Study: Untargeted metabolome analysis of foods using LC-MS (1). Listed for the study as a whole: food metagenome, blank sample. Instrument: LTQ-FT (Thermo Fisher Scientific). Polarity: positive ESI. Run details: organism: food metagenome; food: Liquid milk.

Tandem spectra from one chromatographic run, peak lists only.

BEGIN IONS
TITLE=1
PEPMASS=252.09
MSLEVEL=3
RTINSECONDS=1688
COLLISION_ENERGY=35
136.0046 22
162.0396 21
188.1395 6
192.1138 13
206.0360 50
234.0637 100
END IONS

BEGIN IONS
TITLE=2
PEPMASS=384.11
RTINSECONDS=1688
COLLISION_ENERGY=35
252.1465 100
END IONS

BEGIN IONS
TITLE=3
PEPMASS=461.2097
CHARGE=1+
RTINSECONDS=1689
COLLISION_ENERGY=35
242.0859 100
243.1310 73
321.8890 6
331.0429 4
331.7101 4
332.3936 4
412.9364 3
425.6929 4
430.1012 3
444.1674 43
445.2439 4
END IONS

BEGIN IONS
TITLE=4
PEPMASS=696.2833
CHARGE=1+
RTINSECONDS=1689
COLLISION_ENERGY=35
477.2720 80
488.3593 24
506.3898 25
586.7645 8
660.1927 10
671.6494 100
END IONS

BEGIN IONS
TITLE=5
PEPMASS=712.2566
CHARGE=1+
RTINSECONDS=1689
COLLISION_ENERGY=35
328.2654 71
668.3605 100
696.3912 28
END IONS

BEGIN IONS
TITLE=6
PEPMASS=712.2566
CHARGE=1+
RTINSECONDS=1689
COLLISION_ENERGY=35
419.9456 100
494.1592 42
556.0386 24
598.4949 21
614.9976 30
632.6335 21
691.9220 52
701.3976 57
END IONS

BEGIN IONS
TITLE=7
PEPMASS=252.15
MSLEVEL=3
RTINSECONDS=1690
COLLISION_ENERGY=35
135.9390 20
162.0022 28
188.1296 10
192.0902 11
206.0554 43
234.0124 100
END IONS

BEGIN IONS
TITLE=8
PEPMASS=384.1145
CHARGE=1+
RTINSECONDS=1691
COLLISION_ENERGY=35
252.0635 100
END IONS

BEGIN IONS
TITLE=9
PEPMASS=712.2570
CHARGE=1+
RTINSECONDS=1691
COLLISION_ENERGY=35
276.9746 25
486.0742 31
531.3387 19
595.4448 43
616.3879 100
END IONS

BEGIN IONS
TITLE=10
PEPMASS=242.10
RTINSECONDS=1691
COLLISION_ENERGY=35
111.9998 15
153.0149 31
224.1923 100
END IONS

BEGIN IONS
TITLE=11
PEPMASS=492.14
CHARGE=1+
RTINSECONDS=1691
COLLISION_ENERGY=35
273.1374 4
313.9640 5
327.2546 3
343.9789 28
362.1226 86
372.1859 6
403.1679 60
456.2582 46
465.3391 3
474.2020 100
483.2583 6
END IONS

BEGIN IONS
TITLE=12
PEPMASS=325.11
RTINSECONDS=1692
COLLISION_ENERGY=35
212.0963 4
268.1595 100
269.1774 85
288.9237 6
END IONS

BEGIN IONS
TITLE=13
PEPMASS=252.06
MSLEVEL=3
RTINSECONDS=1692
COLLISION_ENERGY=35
136.0051 19
162.0299 26
180.0626 3
188.0765 5
192.1242 9
206.0401 41
234.1452 100
END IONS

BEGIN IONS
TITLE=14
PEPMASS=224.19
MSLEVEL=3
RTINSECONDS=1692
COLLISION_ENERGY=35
125.0379 5
147.9238 10
151.9546 11
179.9086 10
194.1589 100
END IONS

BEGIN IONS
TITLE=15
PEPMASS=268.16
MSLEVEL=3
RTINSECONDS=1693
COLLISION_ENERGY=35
212.1879 100
252.3141 3
END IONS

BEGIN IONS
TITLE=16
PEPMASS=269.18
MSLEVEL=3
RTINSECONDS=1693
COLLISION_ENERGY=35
212.1675 36
213.1310 100
253.2677 5
END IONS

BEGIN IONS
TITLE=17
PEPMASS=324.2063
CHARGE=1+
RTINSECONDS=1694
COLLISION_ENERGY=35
212.1623 3
268.2072 100
END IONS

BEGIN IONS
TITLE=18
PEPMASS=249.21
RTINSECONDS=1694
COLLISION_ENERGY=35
132.9709 3
172.9147 100
175.0332 7
207.1488 3
208.0444 2
213.0332 3
219.8984 3
220.7896 5
230.9105 9
END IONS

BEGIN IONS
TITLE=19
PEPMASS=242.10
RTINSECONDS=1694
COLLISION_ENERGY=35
111.9514 28
152.9674 48
171.1120 6
196.1386 3
201.0312 5
224.0593 100
END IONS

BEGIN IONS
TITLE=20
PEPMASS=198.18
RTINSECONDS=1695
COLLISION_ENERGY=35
66.9483 6
68.9392 31
79.0734 18
81.0526 36
82.9561 100
85.9089 29
95.0872 7
96.9910 31
99.9799 21
107.0545 34
108.9432 34
111.0111 96
114.0112 28
121.0413 26
123.9341 3
135.0088 30
137.9514 12
157.0004 69
163.0184 17
170.1607 3
170.8697 9
END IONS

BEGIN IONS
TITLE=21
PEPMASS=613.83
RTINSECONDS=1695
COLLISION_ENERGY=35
305.2585 26
354.8024 27
387.2687 15
465.8690 52
483.2542 50
494.5271 58
516.0629 100
553.9092 68
578.1290 95
595.3474 48
END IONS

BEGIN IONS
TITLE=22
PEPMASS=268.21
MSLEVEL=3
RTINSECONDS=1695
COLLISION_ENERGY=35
212.1317 100
252.1578 5
END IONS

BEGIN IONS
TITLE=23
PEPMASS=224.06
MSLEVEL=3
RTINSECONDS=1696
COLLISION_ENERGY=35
63.5296 12
109.0654 19
152.1749 6
168.0155 20
193.9760 100
END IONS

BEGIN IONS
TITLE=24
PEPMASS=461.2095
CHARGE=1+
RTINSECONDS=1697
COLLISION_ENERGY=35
242.0846 100
372.3072 2
413.2776 2
425.1905 6
443.4308 7
444.7846 6
446.6790 2
END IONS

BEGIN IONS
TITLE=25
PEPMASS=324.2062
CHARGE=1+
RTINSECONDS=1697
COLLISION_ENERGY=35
212.1859 2
268.1303 100
END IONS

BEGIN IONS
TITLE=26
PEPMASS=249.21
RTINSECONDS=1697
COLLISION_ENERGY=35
132.9802 4
172.9884 100
174.9472 16
192.9681 2
203.0987 11
207.0574 3
208.7574 6
217.1458 4
231.0065 18
END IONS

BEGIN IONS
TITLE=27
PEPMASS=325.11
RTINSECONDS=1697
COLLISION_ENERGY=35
212.0763 5
213.2660 3
268.1109 65
269.1671 100
270.9797 4
288.7820 16
306.8147 2
END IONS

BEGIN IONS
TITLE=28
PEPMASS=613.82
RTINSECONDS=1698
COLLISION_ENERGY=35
483.8940 46
494.1653 100
END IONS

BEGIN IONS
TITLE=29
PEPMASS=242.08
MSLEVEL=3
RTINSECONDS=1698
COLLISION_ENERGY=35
111.8082 28
152.9985 95
193.9989 15
224.0627 100
END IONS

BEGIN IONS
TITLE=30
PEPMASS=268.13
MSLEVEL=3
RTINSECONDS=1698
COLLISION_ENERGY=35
212.0597 100
252.1447 6
END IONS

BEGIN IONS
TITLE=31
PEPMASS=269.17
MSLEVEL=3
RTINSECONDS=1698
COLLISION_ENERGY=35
169.9153 2
212.1908 37
213.0797 100
253.1136 10
END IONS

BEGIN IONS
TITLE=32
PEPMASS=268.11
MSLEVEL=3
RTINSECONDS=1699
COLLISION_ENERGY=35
212.1514 100
251.9098 4
END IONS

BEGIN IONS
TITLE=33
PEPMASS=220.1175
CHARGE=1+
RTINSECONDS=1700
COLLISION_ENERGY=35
89.9720 24
115.8930 5
166.0661 2
174.0221 5
183.9696 22
202.1456 100
END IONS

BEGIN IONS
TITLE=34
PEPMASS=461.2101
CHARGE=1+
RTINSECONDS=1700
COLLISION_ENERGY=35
224.1390 10
242.1501 100
331.3976 12
359.6718 7
371.3221 8
404.0335 18
443.2056 4
END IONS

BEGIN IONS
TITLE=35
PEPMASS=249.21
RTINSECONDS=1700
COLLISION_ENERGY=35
100.0274 4
114.8981 18
158.9201 3
172.9065 100
175.0039 3
193.0104 6
220.9526 13
231.1540 16
242.8095 26
END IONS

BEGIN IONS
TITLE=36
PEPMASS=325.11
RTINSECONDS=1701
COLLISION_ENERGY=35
212.1128 4
213.2607 2
263.0637 4
268.0847 88
269.1947 100
289.0382 2
308.1816 4
END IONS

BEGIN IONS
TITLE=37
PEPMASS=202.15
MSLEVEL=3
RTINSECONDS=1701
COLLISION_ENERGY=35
97.9588 3
115.9243 11
124.0131 3
141.9447 13
165.9668 7
174.1127 20
183.9602 100
END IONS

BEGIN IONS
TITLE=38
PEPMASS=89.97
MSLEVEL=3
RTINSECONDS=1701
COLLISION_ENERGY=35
71.7636 100
END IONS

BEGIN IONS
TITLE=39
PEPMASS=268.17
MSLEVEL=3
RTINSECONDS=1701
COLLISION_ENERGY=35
212.0595 100
252.1808 5
END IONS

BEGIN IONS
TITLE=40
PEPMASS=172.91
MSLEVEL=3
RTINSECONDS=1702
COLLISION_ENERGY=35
115.0822 100
117.1276 36
END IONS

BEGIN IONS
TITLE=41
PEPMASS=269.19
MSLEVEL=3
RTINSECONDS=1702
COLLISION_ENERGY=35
212.1008 23
213.1317 100
253.1833 7
END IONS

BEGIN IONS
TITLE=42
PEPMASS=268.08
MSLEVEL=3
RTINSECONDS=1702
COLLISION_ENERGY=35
212.0355 100
252.2296 4
END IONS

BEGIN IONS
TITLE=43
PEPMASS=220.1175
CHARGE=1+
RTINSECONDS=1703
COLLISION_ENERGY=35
89.8690 18
115.9847 3
174.0956 3
184.0407 20
202.0303 100
END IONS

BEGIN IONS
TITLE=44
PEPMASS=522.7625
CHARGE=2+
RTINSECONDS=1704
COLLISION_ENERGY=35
134.5582 5
184.7622 6
214.2852 6
236.2519 6
295.1541 9
314.3353 6
332.2115 57
336.3062 8
409.5537 12
431.1920 13
432.5678 5
472.2209 12
481.9863 6
496.3047 5
499.2479 5
505.9534 39
513.8149 45
514.7133 5
614.0130 6
615.5651 7
695.7404 9
713.4044 100
714.4144 25
780.6657 3
803.4308 41
810.4112 5
811.8147 4
897.8565 18
END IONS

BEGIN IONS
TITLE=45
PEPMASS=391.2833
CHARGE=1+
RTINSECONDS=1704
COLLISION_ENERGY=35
149.0149 100
168.1976 6
180.7975 6
278.8654 2
280.1068 24
306.1603 4
310.9614 5
376.4398 13
382.8285 24
END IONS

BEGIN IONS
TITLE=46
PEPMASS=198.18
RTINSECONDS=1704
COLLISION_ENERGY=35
66.9179 8
69.0368 25
71.0531 10
78.8767 7
80.9246 32
83.0255 31
86.0710 20
94.9627 23
96.8823 51
99.1100 6
100.1028 15
106.9624 48
111.0233 23
112.9680 5
114.0474 24
120.9300 47
123.1503 4
124.0585 7
125.0677 30
128.0014 30
138.1048 6
139.0517 6
144.9524 4
149.8670 6
156.8553 35
163.1197 25
180.0011 100
180.7871 12
END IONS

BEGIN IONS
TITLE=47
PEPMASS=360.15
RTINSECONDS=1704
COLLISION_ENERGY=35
219.1417 19
289.7340 100
306.3819 61
342.2686 54
343.0041 45
END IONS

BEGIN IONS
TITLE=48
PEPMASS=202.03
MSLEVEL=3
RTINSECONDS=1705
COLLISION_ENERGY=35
97.9321 4
115.9276 13
124.0202 7
137.8195 3
142.0138 8
156.0548 3
166.1004 7
174.0013 9
184.0986 100
END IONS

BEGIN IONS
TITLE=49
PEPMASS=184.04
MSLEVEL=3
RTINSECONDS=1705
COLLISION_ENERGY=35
56.9612 3
86.1215 12
94.8012 5
112.6332 2
116.2508 3
123.9736 58
141.4432 29
142.0455 100
156.0295 4
166.0783 40
END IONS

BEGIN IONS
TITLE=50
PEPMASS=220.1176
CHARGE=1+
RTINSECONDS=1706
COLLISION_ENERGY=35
89.9049 15
174.0468 3
184.0748 24
202.1194 100
END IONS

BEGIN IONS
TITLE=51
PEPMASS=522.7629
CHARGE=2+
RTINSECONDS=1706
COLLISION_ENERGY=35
185.1948 4
225.1859 8
332.1591 59
353.2748 11
431.3019 5
451.1587 5
472.3829 17
474.6245 9
514.1157 49
614.3005 6
695.8515 2
696.5472 10
713.4329 100
714.4692 14
765.8447 8
803.1245 7
803.7347 10
804.7760 5
930.2939 5
931.7678 4
END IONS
